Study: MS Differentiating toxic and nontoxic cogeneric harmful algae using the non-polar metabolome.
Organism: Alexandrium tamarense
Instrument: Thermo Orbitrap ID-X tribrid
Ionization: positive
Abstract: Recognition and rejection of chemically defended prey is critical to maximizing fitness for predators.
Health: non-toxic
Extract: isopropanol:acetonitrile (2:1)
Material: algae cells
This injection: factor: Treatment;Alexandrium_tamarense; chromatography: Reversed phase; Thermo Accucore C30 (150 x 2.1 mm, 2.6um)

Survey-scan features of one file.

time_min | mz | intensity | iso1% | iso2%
8.06 | 1587.482 | 5.1e5 | 105 | 83
8.06 | 1702.415 | 5.1e5 | 100 | 51
8.06 | 1887.168 | 4.0e5 | 109 | 86
8.06 | 1500.125 | 3.3e5 | 98 | 45
8.07 | 899.710 | 8.0e5 | 55 | -
8.07 | 908.770 | 7.9e5 | 75 | -
8.07 | 964.833 | 5.8e5 | 87 | -
8.07 | 978.849 | 4.9e5 | 91 | -
8.07 | 858.755 | 4.5e5 | 66 | -
8.07 | 906.791 | 4.4e5 | 74 | -
8.07 | 1747.477 | 4.0e5 | 157 | -
8.07 | 301.141 | 3.4e5 | - | -
8.08 | 832.739 | 2.0e6 | 60 | 23
8.08 | 956.807 | 1.7e6 | 66 | 23
8.08 | 1626.384 | 5.0e5 | 93 | 59
8.08 | 1621.429 | 4.8e5 | 96 | -
8.08 | 411.362 | 4.5e5 | 29 | -
8.08 | 952.745 | 3.9e5 | - | -
8.08 | 952.854 | 3.2e5 | 48 | -
8.09 | 1720.467 | 2.1e6 | 160 | -
8.09 | 850.786 | 5.5e5 | 52 | -
8.10 | 882.755 | 1.5e6 | 65 | 19
8.10 | 797.733 | 1.4e6 | 17 | -
8.10 | 996.802 | 1.4e6 | 73 | 26
8.10 | 1550.353 | 1.2e6 | 92 | 52
8.10 | 1545.398 | 1.2e6 | 104 | 72
8.10 | 823.758 | 1.1e6 | 33 | 18
8.10 | 948.793 | 1.0e6 | 18 | -
8.10 | 1571.413 | 8.5e5 | 97 | 59
8.10 | 1576.369 | 6.8e5 | 118 | 72
8.10 | 815.653 | 3.4e5 | 54 | -
8.10 | 836.771 | 3.4e5 | 58 | -
8.10 | 1600.368 | 3.2e5 | 84 | -
8.11 | 1524.338 | 5.6e5 | 108 | 66
8.11 | 1519.382 | 5.3e5 | 100 | 50
8.12 | 922.786 | 1.6e6 | 80 | -
8.12 | 495.441 | 3.7e5 | - | -
8.13 | 1482.273 | 1.1e6 | 135 | 47
8.13 | 1456.257 | 1.0e6 | 104 | 70
8.13 | 1598.432 | 4.1e5 | - | -
8.13 | 1451.302 | 1.6e6 | 118 | 54
8.13 | 1477.317 | 1.5e6 | 110 | 65
8.14 | 1553.354 | 3.6e5 | 108 | -
8.15 | 727.638 | 3.2e6 | 49 | 20
8.15 | 741.654 | 1.3e6 | 52 | -
8.15 | 1529.348 | 1.1e6 | 87 | -
8.15 | 787.721 | 9.9e5 | - | -
8.15 | 686.600 | 6.5e5 | 32 | -
8.15 | 523.472 | 4.9e5 | - | -
8.15 | 1404.150 | 3.7e5 | 61 | -
8.15 | 715.646 | 3.6e5 | - | -
8.15 | 1082.911 | 3.4e5 | - | -
8.16 | 825.694 | 2.8e6 | - | -
8.16 | 726.643 | 1.4e6 | 41 | 109
8.16 | 1090.904 | 1.4e6 | 52 | 24
8.16 | 721.557 | 7.6e5 | - | -
8.17 | 1508.288 | 2.5e6 | 110 | 60
8.17 | 742.674 | 1.8e6 | 51 | -
8.17 | 173.449 | 1.1e6 | - | -
8.17 | 1074.849 | 9.4e5 | 56 | -
8.17 | 1054.792 | 4.9e5 | - | -
8.17 | 873.767 | 4.7e5 | - | -
8.17 | 893.682 | 4.6e5 | 62 | -
8.17 | 413.308 | 4.3e5 | - | -
8.17 | 1489.085 | 4.1e5 | 101 | -
8.17 | 1024.833 | 3.8e5 | - | -
8.17 | 1063.873 | 3.7e5 | - | -
8.17 | 1851.290 | 3.5e5 | - | -
8.17 | 708.592 | 3.2e5 | - | -
8.18 | 787.731 | 7.4e5 | - | -
8.18 | 722.560 | 5.8e5 | 45 | -
8.18 | 714.643 | 5.8e5 | - | -
8.18 | 1623.444 | 5.2e5 | 134 | 110
8.18 | 1732.431 | 3.6e5 | - | -
8.19 | 848.771 | 1.1e6 | 64 | -
8.19 | 173.448 | 7.8e5 | - | -
8.19 | 1118.911 | 5.0e5 | - | -
8.19 | 730.655 | 4.9e5 | 67 | -
8.19 | 1511.298 | 4.9e5 | - | -
8.19 | 1558.082 | 4.5e5 | 113 | 87
8.19 | 1053.788 | 4.4e5 | - | -
8.19 | 1660.498 | 4.2e5 | 154 | -
8.20 | 826.698 | 1.7e6 | 30 | -
8.20 | 1584.098 | 6.8e5 | 127 | 79
8.20 | 1214.933 | 3.3e5 | - | -
8.21 | 1627.056 | 2.4e6 | 113 | 79
8.21 | 1095.860 | 6.5e5 | 74 | -
8.21 | 1824.496 | 5.9e5 | - | -
8.21 | 226.952 | 4.1e5 | - | -
8.22 | 413.266 | 7.2e5 | 34 | -
8.22 | 1555.363 | 5.1e5 | 72 | 54
8.22 | 448.327 | 4.1e5 | - | -
8.22 | 1866.563 | 3.3e5 | - | -
8.23 | 1560.319 | 4.7e5 | 92 | 54
8.23 | 959.746 | 4.4e5 | - | -
8.24 | 877.726 | 2.1e6 | 63 | 24
8.24 | 1794.485 | 1.5e6 | 165 | -
8.24 | 904.776 | 1.1e6 | 59 | -
8.24 | 1534.304 | 8.4e5 | 95 | 52
8.24 | 1823.496 | 5.1e5 | - | -
8.24 | 943.715 | 3.4e5 | - | -
8.24 | 1100.864 | 2.4e6 | 85 | 30
8.24 | 1531.355 | 5.1e5 | - | -
8.24 | 972.802 | 3.9e5 | 85 | -
8.25 | 927.741 | 2.9e6 | 65 | 25
8.25 | 956.864 | 2.6e6 | 64 | 25
8.25 | 949.804 | 1.5e6 | - | -
8.25 | 900.801 | 1.0e6 | 56 | -
8.25 | 1646.279 | 5.5e5 | 97 | 88
8.25 | 928.833 | 3.9e5 | 64 | -
8.25 | 1579.364 | 3.9e5 | 67 | 65
8.26 | 1751.507 | 3.1e6 | 124 | 84
8.26 | 1680.431 | 1.6e6 | 125 | 75
8.26 | 1701.491 | 1.5e6 | 115 | 67
8.26 | 1756.462 | 1.1e6 | 141 | 91
8.26 | 952.832 | 9.1e5 | - | -
8.26 | 919.698 | 7.4e5 | - | -
8.26 | 829.727 | 6.4e5 | - | -
8.26 | 969.713 | 6.2e5 | - | -
8.26 | 1706.446 | 5.1e5 | 116 | 82
8.27 | 875.780 | 9.4e5 | - | -
8.27 | 551.503 | 8.8e5 | 39 | -
8.27 | 888.802 | 8.5e5 | 64 | -
8.27 | 910.786 | 5.5e5 | 48 | -
8.27 | 887.781 | 4.9e5 | - | -
8.27 | 978.848 | 4.6e5 | 66 | -
8.27 | 1827.539 | 3.8e5 | 101 | -
8.28 | 1730.446 | 2.4e6 | 115 | 66
8.28 | 902.817 | 1.9e6 | 51 | -
8.28 | 1806.478 | 7.9e5 | 87 | 58
8.28 | 573.488 | 7.8e5 | - | -
8.28 | 867.684 | 6.2e5 | 71 | -
8.28 | 854.720 | 5.1e5 | - | -
8.28 | 939.820 | 5.1e5 | - | -
8.28 | 1140.916 | 4.5e5 | 89 | -
8.29 | 1801.522 | 1.8e6 | 127 | 96
8.29 | 809.743 | 5.4e5 | - | -
8.29 | 1088.885 | 4.4e5 | - | -
8.29 | 372.319 | 4.1e5 | - | -
8.29 | 1217.951 | 4.0e5 | - | -
8.29 | 623.504 | 3.8e5 | - | -
8.29 | 830.731 | 3.5e5 | - | -
8.30 | 925.805 | 2.4e6 | 40 | 15
8.30 | 953.836 | 1.9e6 | - | -
8.30 | 173.448 | 9.2e5 | - | -
8.30 | 782.724 | 6.4e5 | - | -
8.31 | 870.755 | 1.8e6 | 64 | -
8.31 | 1780.462 | 1.2e6 | 171 | 86
8.31 | 951.821 | 7.9e5 | - | -
8.31 | 1735.518 | 4.8e5 | 148 | 104
8.31 | 970.717 | 3.7e5 | - | -
8.31 | 1050.848 | 3.7e5 | 79 | -
8.32 | 924.802 | 2.0e6 | - | -
8.32 | 1152.895 | 1.1e6 | 96 | 51
8.32 | 917.699 | 8.7e5 | 57 | -
8.32 | 938.817 | 7.4e5 | - | -
8.32 | 1599.116 | 5.9e5 | 39 | -
8.33 | 1292.003 | 3.3e5 | - | -
8.34 | 493.408 | 9.1e5 | - | -
8.34 | 808.739 | 6.5e5 | - | -
8.34 | 1190.932 | 3.7e5 | - | -
8.35 | 834.755 | 8.8e5 | 46 | -
8.35 | 1192.948 | 4.6e5 | - | -
8.35 | 974.817 | 2.7e6 | 61 | 20
8.35 | 1868.504 | 1.1e6 | 164 | -
8.35 | 1896.515 | 3.2e5 | 95 | -
8.36 | 1032.896 | 7.7e5 | 65 | 23
8.36 | 979.773 | 3.9e5 | 75 | -
8.37 | 953.757 | 1.9e6 | 63 | 23
8.37 | 1018.880 | 1.0e6 | 63 | 21
8.37 | 998.817 | 5.0e5 | 62 | -
8.37 | 414.270 | 4.9e5 | 17 | -
8.37 | 1142.932 | 3.7e5 | 76 | -
8.41 | 413.266 | 1.7e6 | - | -
8.41 | 301.141 | 6.2e5 | 19 | -
8.41 | 732.600 | 4.2e5 | 43 | -
8.42 | 1000.833 | 2.9e6 | 70 | 24
8.42 | 924.802 | 2.6e6 | 63 | -
8.42 | 903.742 | 1.1e6 | 60 | 15
8.42 | 968.864 | 6.7e5 | 61 | 28
8.42 | 929.757 | 6.0e5 | 62 | 24
8.42 | 1005.788 | 5.5e5 | 65 | 27
8.42 | 982.880 | 4.7e5 | 57 | 28
8.42 | 994.880 | 3.2e5 | 68 | 27
8.43 | 877.726 | 1.2e6 | 56 | -
8.43 | 942.849 | 7.3e5 | 70 | -
8.43 | 956.864 | 6.5e5 | 56 | -
8.45 | 859.715 | 3.7e5 | 77 | -
8.46 | 808.697 | 4.2e5 | 75 | 29
8.47 | 854.760 | 2.5e6 | 59 | 17
8.47 | 864.802 | 7.6e5 | 64 | -
8.47 | 173.448 | 3.3e5 | - | -
8.47 | 843.684 | 8.3e5 | 54 | -
8.47 | 860.770 | 5.7e5 | - | -
8.47 | 895.697 | 4.9e5 | 74 | -
8.47 | 1024.833 | 4.6e5 | 53 | -
8.47 | 549.488 | 4.0e5 | 41 | -
8.47 | 1213.032 | 3.6e5 | 62 | -
8.47 | 836.770 | 3.6e5 | 51 | -
8.48 | 1632.431 | 2.9e6 | 117 | 63
8.48 | 878.817 | 1.1e6 | 58 | -
8.48 | 1090.901 | 7.8e5 | 76 | -
8.48 | 1612.129 | 5.1e5 | 138 | -
8.48 | 910.786 | 4.9e5 | 65 | 18
8.48 | 1217.987 | 4.0e5 | 94 | 38
8.48 | 1575.444 | 3.5e5 | 120 | 63
8.49 | 1601.460 | 2.6e6 | 95 | 52
8.49 | 1943.523 | 2.1e6 | 129 | -
8.49 | 1606.415 | 1.6e6 | 110 | 66
8.49 | 1942.522 | 1.1e6 | - | -
8.49 | 523.472 | 7.4e5 | 24 | -
8.49 | 1971.534 | 7.1e5 | 67 | 85
8.49 | 975.820 | 7.1e5 | 40 | -
8.49 | 1140.917 | 5.4e5 | 85 | -
8.49 | 577.519 | 4.4e5 | 40 | -
8.50 | 880.833 | 2.6e6 | 69 | 19
8.50 | 1280.958 | 3.4e5 | 118 | -
8.51 | 852.796 | 3.2e5 | - | -
8.52 | 916.796 | 1.4e6 | 61 | 19
8.52 | 1653.491 | 9.8e5 | 140 | 77
8.52 | 1658.446 | 8.5e5 | 104 | 72
8.52 | 877.795 | 7.1e5 | 75 | -
8.52 | 906.791 | 5.5e5 | 61 | -
8.53 | 879.741 | 2.4e6 | 67 | 19
8.53 | 944.864 | 2.0e6 | 72 | 25
8.53 | 958.880 | 1.7e6 | 57 | 19
8.53 | 902.817 | 7.0e5 | 66 | -
8.53 | 921.858 | 3.9e5 | - | -
8.53 | 901.797 | 3.6e5 | - | -
8.54 | 1705.522 | 4.8e5 | 106 | 77
8.54 | 1114.901 | 3.5e5 | - | -
8.55 | 972.801 | 1.9e6 | 63 | -
8.55 | 1679.507 | 1.3e6 | 111 | 72
8.55 | 1684.462 | 9.4e5 | 126 | 96
8.55 | 904.833 | 6.7e5 | 71 | -
8.55 | 890.817 | 3.8e5 | - | -
8.55 | 1710.477 | 3.2e5 | 122 | 88
8.56 | 869.699 | 7.9e5 | 55 | 19
8.56 | 891.821 | 3.9e5 | - | -
8.56 | 1244.003 | 3.2e5 | 93 | -
8.57 | 898.786 | 8.2e5 | - | -
8.57 | 1142.932 | 7.2e5 | 88 | 31
8.58 | 1116.916 | 4.9e5 | 87 | -
8.59 | 728.659 | 1.2e6 | 41 | 14
8.59 | 1092.916 | 7.6e5 | 81 | 30
8.59 | 1097.872 | 4.1e5 | 63 | 24
8.59 | 1626.144 | 1.2e6 | 115 | 83
8.59 | 1600.129 | 3.9e5 | 109 | 79
8.59 | 733.614 | 3.5e5 | 46 | -
8.60 | 1147.887 | 3.2e5 | - | -
8.61 | 1154.911 | 9.0e5 | 100 | 34
8.62 | 1133.851 | 1.2e6 | 88 | 32
8.62 | 226.951 | 4.0e5 | - | -
8.63 | 1198.974 | 4.3e5 | 76 | 33
8.63 | 830.760 | 4.2e5 | 53 | 18
8.65 | 900.801 | 4.8e5 | 51 | 57
8.67 | 950.817 | 3.0e6 | 60 | 9
8.67 | 902.817 | 8.3e5 | 73 | 28
8.67 | 884.806 | 6.7e5 | 57 | 22
8.67 | 436.342 | 4.3e5 | - | -
8.67 | 1078.895 | 3.5e5 | 84 | 51
8.68 | 901.797 | 4.5e5 | 61 | 21
8.68 | 895.715 | 4.3e5 | 62 | 19
8.68 | 955.772 | 4.1e5 | 73 | 43
8.69 | 994.880 | 3.0e6 | 74 | 24
8.69 | 1008.895 | 2.3e6 | 74 | 26
8.69 | 974.817 | 1.3e6 | 73 | 31
8.69 | 836.770 | 9.2e5 | 52 | 17
8.69 | 810.755 | 5.9e5 | 53 | -
8.69 | 1781.554 | 3.2e5 | 118 | 99
8.70 | 952.833 | 7.7e5 | 69 | 28
8.70 | 945.731 | 5.2e5 | 60 | 15
8.70 | 898.786 | 5.3e5 | 58 | -
8.74 | 1007.804 | 6.2e5 | 79 | 24
8.75 | 981.788 | 2.1e6 | 74 | 24
8.75 | 1072.927 | 3.6e5 | 81 | 29
8.76 | 1046.911 | 1.3e6 | 75 | 29
8.77 | 1060.927 | 1.1e6 | 70 | 30
8.77 | 1144.948 | 6.5e5 | 94 | -
8.77 | 1095.936 | 3.8e5 | 36 | 19
8.78 | 1118.932 | 8.1e5 | 88 | -
8.78 | 1070.932 | 4.2e5 | 84 | -
8.80 | 369.352 | 1.6e6 | 29 | 4
8.80 | 1416.159 | 1.2e6 | 105 | 57
8.80 | 719.574 | 1.1e6 | 49 | 17
8.80 | 1094.932 | 4.4e5 | - | -
8.80 | 1195.967 | 3.5e5 | - | -
8.80 | 1123.888 | 3.2e5 | - | -
8.81 | 493.408 | 1.0e6 | - | -
8.82 | 414.270 | 5.4e5 | - | -
8.82 | 1170.955 | 3.5e5 | - | -
8.83 | 926.817 | 4.5e5 | 69 | 24
8.85 | 900.802 | 1.0e6 | 67 | 13
8.87 | 904.833 | 4.3e5 | 50 | -
8.87 | 908.807 | 3.9e5 | 47 | -
8.88 | 1683.538 | 3.2e6 | 104 | 69
8.88 | 1688.493 | 1.8e6 | 119 | 72
8.88 | 1168.948 | 1.0e6 | 98 | -
8.88 | 871.715 | 7.7e5 | 62 | 19
8.88 | 952.869 | 6.2e5 | 76 | 30
8.88 | 892.833 | 5.9e5 | 74 | -
8.88 | 1709.553 | 5.7e5 | 120 | 98
8.88 | 923.729 | 5.2e5 | 53 | 19
8.88 | 966.885 | 4.5e5 | 64 | 30
8.88 | 1246.018 | 3.9e5 | 99 | 38
8.88 | 1580.358 | 3.6e5 | 80 | 48
8.89 | 906.849 | 9.9e5 | 49 | -
8.89 | 887.746 | 8.9e5 | 69 | 22
8.89 | 1657.522 | 6.4e5 | 99 | 48
8.89 | 577.519 | 4.9e5 | 42 | -
8.89 | 1194.963 | 4.8e5 | - | -
8.89 | 1720.498 | 3.2e5 | 77 | 55
8.90 | 832.776 | 9.6e5 | 48 | 16
8.90 | 551.503 | 4.3e5 | 41 | -
8.90 | 1662.478 | 3.5e5 | 96 | 62
8.91 | 894.848 | 1.7e6 | 62 | 18
8.91 | 908.864 | 1.0e6 | 77 | 25
8.92 | 1146.963 | 6.3e5 | 94 | 28
8.92 | 742.650 | 5.9e5 | 55 | 23
8.92 | 1502.311 | 5.6e5 | 115 | 75
8.92 | 1497.355 | 4.3e5 | 104 | 49
8.93 | 829.726 | 1.4e6 | 59 | 21
8.93 | 1170.963 | 1.0e6 | - | -
8.93 | 936.838 | 5.5e5 | 65 | 19
8.93 | 1096.948 | 4.6e5 | 89 | 40
8.93 | 1389.218 | 3.5e5 | 124 | 54
8.94 | 1311.172 | 1.9e6 | 93 | 53
8.94 | 1120.948 | 1.1e6 | 70 | -
8.94 | 369.352 | 5.4e5 | 30 | -
8.94 | 1125.903 | 3.7e5 | - | -
8.94 | 902.817 | 3.6e5 | 42 | -
8.94 | 1026.848 | 3.4e5 | 56 | 21
8.94 | 664.603 | 1.5e6 | 57 | 14
8.94 | 1316.127 | 6.5e5 | 129 | 51
8.94 | 226.951 | 4.4e5 | - | -
8.94 | 1176.922 | 3.2e5 | - | -
8.96 | 881.757 | 2.0e6 | 67 | 18
8.96 | 878.808 | 1.9e6 | 21 | -
8.96 | 946.880 | 1.6e6 | 70 | 24
8.96 | 960.896 | 1.2e6 | 71 | 27
8.96 | 1171.967 | 8.6e5 | 45 | -
8.96 | 1122.955 | 3.5e5 | - | -
8.97 | 1175.919 | 3.8e5 | - | -
8.97 | 978.864 | 3.4e5 | 62 | 29
9.01 | 878.796 | 3.4e5 | - | -
9.02 | 414.270 | 6.5e5 | 14 | -
9.03 | 1156.927 | 5.7e5 | 94 | 45
9.03 | 742.650 | 5.4e5 | 58 | -
9.06 | 1094.932 | 3.5e5 | 81 | -
9.08 | 978.848 | 1.1e6 | 73 | 20
9.09 | 1028.864 | 3.9e5 | 71 | 25
9.10 | 907.773 | 1.4e6 | 65 | 24
9.10 | 972.895 | 1.1e6 | 69 | 23
9.10 | 986.911 | 7.6e5 | 74 | 26
9.11 | 957.788 | 1.6e6 | 65 | 25
9.11 | 1022.911 | 9.0e5 | 77 | 31
9.11 | 1036.927 | 6.7e5 | 68 | 25
9.11 | 1072.948 | 3.4e5 | 83 | 36
9.12 | 1196.979 | 3.7e5 | 94 | -
9.13 | 393.298 | 4.4e5 | - | -
9.15 | 782.760 | 1.2e6 | 52 | 14
9.15 | 1172.979 | 7.2e5 | 87 | -
9.15 | 787.715 | 4.8e5 | 53 | 14
9.15 | 852.838 | 3.6e5 | 50 | 15
9.15 | 1046.932 | 3.5e5 | - | -
9.15 | 866.854 | 3.2e5 | 54 | 16
9.16 | 1103.919 | 4.5e5 | 86 | 31
9.17 | 1098.964 | 1.0e6 | 80 | 31
9.17 | 1004.864 | 1.0e6 | 76 | 25
9.17 | 1219.057 | 3.3e5 | 95 | 34
9.18 | 1148.979 | 1.5e6 | 78 | 29
9.18 | 1153.935 | 6.4e5 | 73 | 29
9.19 | 834.791 | 3.4e5 | 75 | -
9.20 | 1054.880 | 5.0e5 | 79 | 27
9.24 | 1495.297 | 1.7e6 | 117 | 63
9.24 | 1500.253 | 7.1e5 | 98 | 63
9.25 | 1222.995 | 5.9e5 | 98 | 41
9.25 | 761.621 | 5.1e5 | 73 | 18
9.28 | 1405.251 | 4.4e5 | 99 | 59
9.29 | 962.911 | 2.3e6 | 68 | 22
9.29 | 928.833 | 1.3e6 | 61 | 22
9.30 | 948.896 | 2.8e6 | 68 | 21
9.30 | 1124.978 | 5.7e5 | - | -
9.30 | 910.822 | 5.5e5 | 72 | 25
9.30 | 1174.995 | 5.1e5 | 81 | 44
9.30 | 1315.203 | 3.8e5 | 111 | 49
9.30 | 1263.172 | 3.5e5 | 68 | 42
9.30 | 666.619 | 3.4e5 | 51 | -
9.30 | 778.765 | 3.3e5 | 49 | 10
9.31 | 1030.880 | 1.6e6 | 76 | 27
9.31 | 1080.895 | 6.3e5 | 81 | 35
9.31 | 857.757 | 5.8e5 | 60 | 17
9.31 | 922.880 | 5.7e5 | 69 | 19
9.31 | 936.896 | 4.8e5 | 64 | 19
9.33 | 1006.895 | 1.5e6 | 75 | 31
9.33 | 1053.903 | 5.4e5 | 80 | 29
9.33 | 1119.026 | 4.6e5 | 56 | 27
9.33 | 1076.972 | 3.8e5 | 55 | 20
9.33 | 1355.234 | 3.4e5 | 106 | 61
9.34 | 1048.948 | 1.6e6 | 68 | 31
